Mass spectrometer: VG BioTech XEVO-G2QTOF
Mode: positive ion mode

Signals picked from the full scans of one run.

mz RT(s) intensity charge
343.083 240 7.4e2 -
169.978 241 4.2e2 -
449.101 241 4.2e2 -
355.098 241 3.6e2 -
186.960 241 5.7e2 -
650.237 241 4.0e2 -
186.955 241 5.5e2 -
653.247 241 7.0e2 -
219.101 241 6.4e2 -
111.020 241 6.6e2 -
916.898 242 3.7e2 -
779.247 242 5.4e2 -
779.278 242 4.0e2 -
733.919 242 6.2e2 -
572.269 242 7.6e2 -
733.929 242 6.2e2 -
734.335 242 3.9e2 -
734.139 242 5.4e2 -
916.898 242 3.6e2 1
779.260 243 7.6e2 -
130.966 243 5.8e2 -
572.262 243 3.7e2 -
272.542 244 4.0e2 -
467.117 244 4.7e2 -
733.710 244 3.6e2 -
110.023 244 3.8e2 -
518.013 244 4.2e2 -
272.540 244 3.6e2 -
301.037 244 6.5e2 -
287.062 244 5.6e2 -
503.055 244 4.9e2 -
182.986 245 3.6e2 -
289.071 245 6.6e2 -
779.272 245 3.7e2 -
777.242 246 3.8e2 -
899.228 246 8.2e2 1
182.192 246 4.5e2 -
466.116 246 7.7e2 -
289.059 246 4.9e2 -
544.063 247 4.0e2 -
899.212 247 8.8e2 1
182.986 247 5.3e2 -
285.039 247 5.8e2 -
448.109 247 4.4e2 -
950.148 247 3.9e2 -
289.063 247 4.4e2 -
950.132 247 3.8e2 -
448.097 248 5.9e2 -
447.096 248 7.3e2 -
898.240 248 6.7e2 -
182.985 248 3.9e2 -
643.189 248 5.1e2 -
898.190 248 9.1e2 -
452.123 249 8.2e2 -
110.020 249 6.0e2 -
449.054 249 7.7e2 1
154.990 249 3.9e2 -
448.094 249 8.1e2 -
644.166 249 4.7e2 1
452.117 249 7.3e2 -
447.089 249 6.4e2 -
625.160 249 8.6e2 1
626.160 249 5.3e2 1
186.958 250 3.8e2 -
315.137 251 4.2e2 -
613.191 251 4.8e2 -
613.202 252 4.0e2 1
595.176 252 7.9e2 -
130.966 252 5.9e2 -
643.178 252 5.8e2 -
111.020 252 5.6e2 -
836.301 252 5.7e2 -
128.951 253 4.0e2 -
582.204 253 6.3e2 -
303.053 253 6.0e2 -
169.979 253 3.7e2 -
595.189 253 4.0e2 -
836.296 254 6.0e2 -
552.109 254 5.6e2 -
303.056 254 5.2e2 -
582.222 254 3.7e2 -
620.264 254 4.2e2 -
527.192 254 8.8e2 -
287.051 254 7.0e2 -
509.177 254 3.8e2 1
451.116 255 4.4e2 -
620.254 255 4.7e2 -
451.112 255 3.9e2 -
186.956 255 3.8e2 -
652.236 255 5.4e2 -
303.047 255 9.1e2 -
109.101 255 3.8e2 -
450.125 255 5.4e2 -
552.105 255 7.4e2 -
636.238 255 5.3e2 -
637.254 255 4.3e2 -
636.267 255 4.1e2 -
835.287 256 6.0e2 -
620.266 256 4.0e2 -
632.216 256 5.1e2 1
629.164 256 4.7e2 -
254.155 257 5.6e2 -
163.039 257 7.6e2 -
169.976 257 4.3e2 -
371.204 257 1.0e3 1
254.150 257 8.0e2 -
151.111 257 4.9e2 -
287.057 257 4.6e2 -
128.950 257 4.6e2 -
629.174 257 7.3e2 1
629.195 257 4.9e2 -
547.220 257 3.6e2 -
210.159 257 7.7e2 -
371.213 257 5.6e2 -
450.126 257 5.5e2 -
529.187 257 4.7e2 -
371.196 258 4.4e2 -
450.102 258 9.3e2 -
511.198 258 6.3e2 -
629.180 258 8.0e2 -
501.214 258 6.2e2 -
287.052 258 3.7e2 -
530.213 258 4.8e2 -
511.212 258 3.8e2 -
163.035 258 4.5e2 -
158.955 259 4.4e2 -
450.115 259 8.6e2 -
610.182 259 7.0e2 -
236.143 259 8.9e2 -
610.151 259 5.8e2 -
186.956 259 4.4e2 -
483.200 260 5.5e2 -
628.167 260 5.1e2 -
579.197 260 4.7e2 -
651.231 260 6.6e2 -
236.148 260 4.6e2 -
141.090 260 5.0e2 -
192.144 260 4.2e2 -
169.980 261 3.9e2 -
169.976 261 4.5e2 -
450.110 261 6.7e2 -
186.957 261 4.5e2 -
565.149 261 4.9e2 1
137.096 261 7.7e2 -
650.246 261 5.4e2 -
563.207 261 3.8e2 -
483.205 262 4.9e2 -
450.101 262 4.1e2 -
650.222 262 8.9e2 -
192.148 262 4.3e2 -
409.162 262 7.5e2 -
371.205 262 5.4e2 -
563.191 262 6.2e2 -
128.950 262 5.6e2 -
705.238 263 5.2e2 -
141.092 263 4.5e2 -
652.241 263 5.5e2 -
450.111 263 5.1e2 -
288.059 263 4.0e2 -
563.207 263 3.8e2 -
563.196 263 5.5e2 -
186.955 263 4.8e2 -
582.214 263 4.2e2 -
169.977 264 5.0e2 -
580.193 264 4.7e2 -
581.186 264 4.2e2 -
636.251 265 7.4e2 -
651.226 265 4.9e2 -
287.059 265 4.0e2 -
186.958 265 4.8e2 -
930.902 265 3.6e2 -
606.273 265 3.6e2 -
479.125 265 4.6e2 -
210.156 265 3.9e2 -
479.117 265 5.2e2 -
317.071 266 6.4e2 -
745.340 266 4.1e2 -
158.004 266 3.6e2 -
580.187 266 3.8e2 -
371.210 266 5.6e2 -
606.267 266 4.0e2 -
371.206 266 5.0e2 -
416.263 266 3.8e2 -
817.263 266 3.9e2 -
744.541 266 3.7e2 -
1018.419 267 6.9e2 1
745.143 267 5.7e2 -
837.292 267 3.9e2 -
744.737 267 6.2e2 -
930.923 267 5.4e2 -
816.260 267 8.0e2 -
186.955 267 4.7e2 -
651.204 267 4.6e2 -
779.267 267 3.6e2 1
931.175 267 3.8e2 -
816.272 268 7.4e2 -
836.305 268 6.3e2 -
409.169 268 4.4e2 -
744.746 268 3.9e2 -
583.221 268 5.5e2 -
744.940 268 5.2e2 -
535.111 268 3.6e2 -
219.118 268 8.3e2 -
586.246 268 7.0e2 1
186.959 268 4.0e2 -
169.976 268 4.0e2 -
130.966 268 6.5e2 -
293.628 268 6.4e2 -
605.274 269 6.5e2 -
677.241 269 4.0e2 -
606.244 269 3.5e2 -
294.635 269 6.3e2 -
606.277 269 7.8e2 -
679.243 269 4.4e2 -
128.951 269 3.8e2 -
678.257 269 6.2e2 -
149.047 269 3.5e2 -
588.280 269 4.1e2 -
220.128 269 4.0e2 -
588.259 269 7.1e2 1
586.254 269 4.7e2 -
652.244 270 5.6e2 -
664.217 270 6.5e2 -
294.642 270 4.9e2 -
836.272 270 7.2e2 -
605.281 270 3.7e2 -
606.282 271 4.6e2 -
664.205 271 9.6e2 1
836.302 271 4.9e2 -
652.235 271 6.4e2 -
1019.414 271 5.9e2 -
134.105 271 5.7e2 -
835.297 271 7.8e2 -
271.056 271 4.7e2 -
595.312 271 5.1e2 -
632.193 272 4.1e2 -
835.271 272 9.4e2 -
416.263 272 8.0e2 -
424.109 272 3.5e2 -
836.290 272 4.2e2 -
424.124 272 3.5e2 -
410.156 272 4.9e2 -
149.133 272 4.1e2 -
371.207 272 7.0e2 -
651.221 272 5.2e2 -
211.166 272 3.9e2 -
779.235 273 3.5e2 -
637.227 273 3.5e2 -
779.269 273 6.9e2 -
779.250 273 7.1e2 1
112.018 274 3.7e2 -
779.267 274 3.8e2 -
651.214 274 4.8e2 -
835.270 274 8.2e2 -
301.062 275 3.7e2 -
449.115 275 8.3e2 -
301.069 275 7.2e2 -
679.240 275 3.4e2 -
836.286 275 7.2e2 1
678.255 275 7.1e2 -
535.108 275 6.2e2 -
128.950 275 4.5e2 -
182.985 275 4.2e2 -
705.240 275 6.0e2 1
169.976 275 5.1e2 -
130.965 276 5.2e2 -
652.241 276 4.2e2 -
836.271 276 7.0e2 -
777.283 276 3.8e2 -
159.065 276 8.6e2 -
112.018 276 3.8e2 -
652.225 276 3.8e2 -
186.956 276 5.4e2 -
778.246 276 3.6e2 -
648.204 276 8.3e2 1
678.247 276 3.7e2 -
112.016 277 3.7e2 -
705.224 277 4.0e2 -
171.994 277 3.4e2 -
130.969 277 4.9e2 -
777.238 277 8.3e2 -
464.134 277 5.3e2 -
590.276 277 8.9e2 -
836.295 277 5.5e2 -
705.238 277 3.6e2 -
590.268 278 5.6e2 -
625.158 278 4.7e2 -
111.020 278 1.0e3 -
778.277 278 6.6e2 -
733.293 278 5.0e2 1
159.063 278 4.1e2 -
733.309 278 5.2e2 -
236.141 278 3.4e2 -
463.132 278 6.2e2 -
169.976 279 3.5e2 -
588.265 279 5.2e2 -
450.105 279 4.0e2 -
130.963 279 3.7e2 -
604.260 279 6.3e2 -
509.180 280 7.4e2 -
652.220 280 4.1e2 1
635.223 280 3.6e2 -
128.949 280 4.3e2 -
779.260 280 9.3e2 -
163.038 280 4.2e2 -
191.143 280 4.2e2 -
664.218 280 3.5e2 -
779.273 280 6.3e2 -
590.277 280 5.6e2 -
765.292 281 5.5e2 -
662.237 281 3.6e2 1
606.271 281 4.1e2 -
636.258 282 7.5e2 -
130.964 283 4.4e2 -
662.245 283 4.1e2 1
643.170 283 8.7e2 1
636.238 283 5.5e2 -
163.040 283 5.2e2 -
650.216 283 9.2e2 -
835.271 283 7.9e2 -
834.297 283 8.4e2 -
169.976 283 3.9e2 -
818.276 283 4.9e2 -
565.199 283 4.4e2 -
836.291 283 5.7e2 -
835.297 283 5.6e2 -
621.263 284 4.6e2 -
627.162 284 3.5e2 -
645.188 284 5.3e2 -
110.021 284 5.5e2 -
816.276 284 3.7e2 -
527.195 284 3.5e2 -
643.180 284 7.3e2 1
705.234 284 4.2e2 1
818.289 284 3.7e2 -
449.125 284 5.3e2 -
779.268 284 3.6e2 -
163.042 284 3.5e2 -
631.206 284 1.0e3 -
565.208 284 1.0e3 -
209.154 284 3.7e2 -
706.246 284 3.7e2 -
643.170 285 7.8e2 -
705.224 285 6.3e2 -
621.253 285 3.7e2 -
606.276 285 4.2e2 -
191.145 285 5.8e2 -
611.175 285 5.6e2 1
818.259 285 5.2e2 -
513.207 285 4.3e2 -
631.189 285 5.6e2 -
593.183 285 3.6e2 -
602.241 285 3.5e2 -
593.167 285 5.8e2 -
633.216 285 4.7e2 -
692.235 285 3.8e2 -
632.225 285 8.5e2 -
1006.662 285 4.1e2 2
457.209 285 5.0e2 -
565.225 285 4.6e2 -
211.122 285 3.7e2 -
611.181 286 7.9e2 -
834.282 286 7.7e2 -
566.227 286 3.8e2 -
630.183 286 9.3e2 -
1006.646 286 4.3e2 -
877.589 286 3.5e2 -
635.238 286 4.5e2 -
457.204 286 4.4e2 -
1006.410 286 3.6e2 -
877.774 286 4.1e2 -
820.295 286 1.0e3 -
836.287 286 4.1e2 -
513.209 286 4.2e2 -
509.187 286 3.8e2 -
636.243 286 3.5e2 -
130.966 287 5.9e2 -
877.786 287 3.9e2 -
433.113 287 6.4e2 1
565.223 287 4.1e2 -
820.270 287 5.9e2 -
1295.425 287 3.8e2 -
635.230 287 5.7e2 1
449.112 287 5.4e2 -
661.246 287 4.2e2 -
779.284 287 6.7e2 -
604.260 288 5.6e2 -
749.296 288 3.8e2 1
820.283 288 8.9e2 -
877.973 288 4.6e2 -
663.254 288 1.0e3 -
661.252 288 5.9e2 -
836.299 288 3.7e2 -
620.249 288 3.6e2 -
664.214 288 3.5e2 -
632.214 288 6.1e2 -
604.245 288 3.6e2 -
606.278 288 3.7e2 -
527.193 289 5.5e2 -
661.240 289 3.8e2 -
